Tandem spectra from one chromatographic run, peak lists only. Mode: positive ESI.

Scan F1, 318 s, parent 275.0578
| MZ | height [%] |
| :--- | :--- |
| 56.965 | 100 |
| 60.911 | 8 |
| 84.960 | 15 |
| 99.039 | 10 |
| 99.987 | 10 |
| 162.171 | 10 |
| 168.089 | 9 |
| 175.043 | 16 |
| 193.053 | 93 |
| 210.951 | 46 |
| 211.064 | 17 |
| 228.961 | 40 |
| 232.929 | 10 |
| 275.059 | 68 |

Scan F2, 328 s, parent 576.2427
| MZ | height [%] |
| :--- | :--- |
| 172.943 | 33 |
| 190.953 | 29 |
| 435.150 | 12 |
| 453.166 | 13 |
| 471.172 | 100 |
| 489.181 | 59 |
| 569.590 | 7 |

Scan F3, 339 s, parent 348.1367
| MZ | height [%] |
| :--- | :--- |
| 165.070 | 4 |
| 166.078 | 10 |
| 203.043 | 100 |
| 204.047 | 31 |

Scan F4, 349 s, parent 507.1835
| MZ | height [%] |
| :--- | :--- |
| 57.977 | 4 |
| 82.958 | 4 |
| 91.927 | 5 |
| 113.964 | 7 |
| 115.964 | 11 |
| 131.974 | 6 |
| 133.975 | 5 |
| 143.062 | 5 |
| 172.943 | 33 |
| 190.953 | 41 |
| 195.959 | 27 |
| 213.932 | 7 |
| 213.969 | 32 |
| 327.125 | 6 |
| 344.140 | 11 |
| 345.137 | 11 |
| 345.175 | 6 |
| 363.186 | 8 |
| 407.122 | 5 |
| 425.130 | 21 |
| 443.142 | 100 |
| 444.144 | 8 |
| 484.171 | 5 |

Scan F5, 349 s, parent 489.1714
| MZ | height [%] |
| :--- | :--- |
| 56.965 | 3 |
| 70.980 | 2 |
| 152.147 | 2 |
| 172.943 | 29 |
| 190.953 | 28 |
| 195.959 | 6 |
| 213.970 | 10 |
| 327.163 | 10 |
| 345.174 | 12 |
| 348.411 | 3 |
| 363.184 | 11 |
| 407.120 | 12 |
| 425.131 | 37 |
| 443.141 | 100 |
| 444.148 | 5 |
| 466.160 | 3 |

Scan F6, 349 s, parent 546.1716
| MZ | height [%] |
| :--- | :--- |
| 53.904 | 3 |
| 68.921 | 4 |
| 113.964 | 69 |
| 131.974 | 48 |
| 154.990 | 8 |
| 160.816 | 4 |
| 211.931 | 67 |
| 212.781 | 4 |
| 229.941 | 9 |
| 234.947 | 25 |
| 343.136 | 100 |
| 344.138 | 9 |
| 361.146 | 17 |
| 381.146 | 4 |
| 423.091 | 29 |
| 441.105 | 40 |
| 459.112 | 8 |
| 464.119 | 22 |
| 496.729 | 4 |

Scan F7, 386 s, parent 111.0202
| MZ | height [%] |
| :--- | :--- |
| 56.965 | 12 |
| 60.045 | 4 |
| 72.937 | 4 |
| 77.013 | 5 |
| 77.999 | 4 |
| 79.018 | 10 |
| 87.004 | 100 |
| 88.004 | 58 |
| 88.023 | 12 |
| 89.002 | 11 |
| 90.948 | 3 |
| 96.009 | 16 |
| 97.009 | 48 |
| 98.007 | 10 |
| 106.015 | 4 |

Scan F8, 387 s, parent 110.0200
| MZ | height [%] |
| :--- | :--- |
| 56.965 | 2 |
| 72.937 | 3 |
| 77.999 | 4 |
| 79.018 | 2 |
| 86.006 | 4 |
| 87.004 | 100 |
| 88.004 | 13 |
| 88.023 | 2 |
| 90.948 | 3 |
| 96.009 | 16 |
| 97.009 | 12 |

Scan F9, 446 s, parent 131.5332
| MZ | height [%] |
| :--- | :--- |
| 78.999 | 3 |
| 86.096 | 5 |
| 87.004 | 18 |
| 88.004 | 100 |
| 89.002 | 23 |
| 96.009 | 3 |
| 97.009 | 87 |
| 98.007 | 19 |
| 100.014 | 3 |
| 106.015 | 5 |
| 111.020 | 4 |
| 113.964 | 6 |
| 115.964 | 26 |
| 116.972 | 6 |
| 117.959 | 5 |

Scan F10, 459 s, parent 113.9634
| MZ | height [%] |
| :--- | :--- |
| 59.061 | 3 |
| 62.024 | 2 |
| 69.045 | 3 |
| 71.029 | 100 |
| 72.937 | 6 |
| 80.034 | 33 |
| 90.001 | 7 |
| 90.948 | 2 |
| 91.001 | 8 |
| 96.081 | 2 |
| 99.006 | 13 |
| 100.006 | 6 |
| 100.024 | 5 |

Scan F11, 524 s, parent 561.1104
| MZ | height [%] |
| :--- | :--- |
| 83.956 | 5 |
| 351.940 | 6 |
| 561.111 | 100 |

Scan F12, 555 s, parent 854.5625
| MZ | height [%] |
| :--- | :--- |
| 73.885 | 4 |
| 81.070 | 4 |
| 85.080 | 4 |
| 86.096 | 36 |
| 93.959 | 4 |
| 114.896 | 4 |
| 124.999 | 5 |
| 141.834 | 3 |
| 146.981 | 33 |
| 184.073 | 100 |
| 195.932 | 4 |
| 300.778 | 4 |
| 326.825 | 4 |
| 407.224 | 5 |
| 446.390 | 4 |
| 634.711 | 4 |
| 671.497 | 15 |
| 814.039 | 5 |

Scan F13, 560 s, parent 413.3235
| MZ | height [%] |
| :--- | :--- |
| 86.096 | 6 |
| 91.928 | 4 |
| 134.119 | 4 |
| 156.011 | 4 |
| 172.006 | 4 |
| 184.073 | 12 |
| 198.968 | 6 |
| 216.979 | 4 |
| 362.262 | 6 |
| 362.762 | 8 |
| 371.264 | 13 |
| 371.767 | 4 |
| 413.324 | 100 |

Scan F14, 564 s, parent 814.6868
| MZ | height [%] |
| :--- | :--- |
| 60.081 | 2 |
| 86.096 | 12 |
| 125.000 | 6 |
| 184.073 | 100 |
| 185.077 | 10 |

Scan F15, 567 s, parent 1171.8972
| MZ | height [%] |
| :--- | :--- |
| 56.962 | 4 |
| 86.096 | 66 |
| 146.981 | 57 |
| 184.073 | 7 |
| 280.260 | 5 |
| 335.725 | 5 |
| 542.490 | 100 |
| 542.789 | 5 |
| 543.491 | 8 |
| 666.481 | 44 |
| 725.554 | 52 |

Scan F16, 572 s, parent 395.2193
| MZ | height [%] |
| :--- | :--- |
| 116.972 | 23 |
| 116.984 | 23 |
| 131.000 | 9 |
| 141.975 | 5 |
| 142.142 | 5 |
| 145.015 | 24 |
| 157.016 | 7 |
| 158.995 | 12 |
| 167.036 | 9 |
| 170.175 | 6 |
| 171.029 | 8 |
| 173.010 | 50 |
| 174.990 | 56 |
| 177.005 | 38 |
| 181.052 | 9 |
| 185.010 | 8 |
| 187.026 | 11 |
| 189.005 | 59 |
| 191.022 | 9 |
| 199.025 | 6 |
| 203.020 | 24 |
| 209.084 | 12 |
| 213.040 | 6 |
| 283.849 | 6 |
| 313.167 | 23 |
| 331.177 | 100 |
| 349.187 | 61 |
| 367.197 | 8 |

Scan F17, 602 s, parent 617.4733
| MZ | height [%] |
| :--- | :--- |
| 60.895 | 6 |
| 71.002 | 6 |
| 153.070 | 6 |
| 204.016 | 7 |
| 234.199 | 7 |
| 339.249 | 32 |
| 461.512 | 9 |
| 617.475 | 100 |

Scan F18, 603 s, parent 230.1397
| MZ | height [%] |
| :--- | :--- |
| 78.931 | 5 |
| 118.949 | 31 |
| 119.957 | 16 |
| 120.965 | 28 |
| 121.973 | 84 |
| 136.960 | 16 |
| 137.968 | 9 |
| 143.981 | 19 |
| 144.989 | 20 |
| 147.951 | 4 |
| 148.087 | 9 |
| 164.967 | 5 |
| 165.962 | 100 |
| 183.973 | 10 |
| 230.142 | 55 |

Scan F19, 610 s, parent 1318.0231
| MZ | height [%] |
| :--- | :--- |
| 79.061 | 3 |
| 86.096 | 57 |
| 146.981 | 57 |
| 170.087 | 3 |
| 375.211 | 3 |
| 500.482 | 4 |
| 540.474 | 100 |
| 541.477 | 6 |
| 573.564 | 4 |
| 573.648 | 4 |
| 664.468 | 47 |
| 723.543 | 54 |
| 724.542 | 14 |

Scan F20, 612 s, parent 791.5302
| MZ | height [%] |
| :--- | :--- |
| 86.096 | 14 |
| 125.000 | 4 |
| 146.982 | 6 |
| 184.073 | 100 |
| 185.077 | 21 |
| 186.078 | 13 |
| 540.475 | 5 |

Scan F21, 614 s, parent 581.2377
| MZ | height [%] |
| :--- | :--- |
| 57.043 | 5 |
| 85.028 | 7 |
| 105.997 | 7 |
| 158.158 | 8 |
| 162.046 | 7 |
| 186.035 | 8 |
| 187.895 | 8 |
| 226.074 | 9 |
| 241.097 | 79 |
| 253.097 | 38 |
| 255.113 | 12 |
| 283.107 | 100 |
| 295.108 | 16 |
| 297.122 | 8 |
| 299.139 | 32 |

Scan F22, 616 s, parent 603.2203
| MZ | height [%] |
| :--- | :--- |
| 132.937 | 3 |
| 177.128 | 5 |
| 253.096 | 6 |
| 291.109 | 100 |
| 292.113 | 6 |
| 307.105 | 4 |
| 309.120 | 28 |
| 317.090 | 15 |
| 332.135 | 5 |
| 335.100 | 15 |
| 559.234 | 6 |
| 603.220 | 4 |

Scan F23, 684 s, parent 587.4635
| MZ | height [%] |
| :--- | :--- |
| 52.976 | 5 |
| 63.063 | 5 |
| 538.401 | 6 |
| 587.464 | 100 |

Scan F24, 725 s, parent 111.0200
| MZ | height [%] |
| :--- | :--- |
| 69.045 | 10 |
| 70.065 | 96 |
| 88.004 | 80 |
| 97.010 | 100 |

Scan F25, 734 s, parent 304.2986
| MZ | height [%] |
| :--- | :--- |
| 50.900 | 6 |
| 51.045 | 6 |
| 70.961 | 8 |
| 78.951 | 6 |
| 80.032 | 6 |
| 80.050 | 29 |
| 90.976 | 31 |
| 129.988 | 8 |
| 206.901 | 7 |
| 304.298 | 100 |

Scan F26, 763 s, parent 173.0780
| MZ | height [%] |
| :--- | :--- |
| 50.411 | 5 |
| 53.484 | 5 |
| 105.195 | 7 |
| 164.176 | 7 |
| 173.078 | 100 |

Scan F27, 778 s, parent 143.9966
| MZ | height [%] |
| :--- | :--- |
| 56.965 | 13 |
| 70.013 | 12 |
| 79.018 | 100 |
| 81.014 | 2 |
| 84.960 | 7 |
| 88.023 | 63 |
| 97.028 | 2 |
| 102.970 | 2 |
| 121.966 | 10 |

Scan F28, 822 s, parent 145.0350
| MZ | height [%] |
| :--- | :--- |
| 56.965 | 5 |
| 84.960 | 100 |
| 85.963 | 2 |
| 97.007 | 5 |
| 99.044 | 3 |
| 102.970 | 32 |
| 120.981 | 22 |
| 121.966 | 8 |
| 122.019 | 60 |
| 138.991 | 3 |

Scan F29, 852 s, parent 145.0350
| MZ | height [%] |
| :--- | :--- |
| 56.965 | 5 |
| 62.929 | 6 |
| 84.960 | 100 |
| 85.963 | 2 |
| 97.007 | 6 |
| 102.970 | 35 |
| 103.955 | 3 |
| 120.981 | 26 |
| 121.966 | 37 |
| 122.019 | 75 |
| 138.991 | 3 |

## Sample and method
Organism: Homo sapiens
MS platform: Q Exactive
Material: serum (NIST SRM 1950)
Extract: 80% ethanol
Method: Luna 1.6 um C18 Polar
Dose: dilution factor 1
Project: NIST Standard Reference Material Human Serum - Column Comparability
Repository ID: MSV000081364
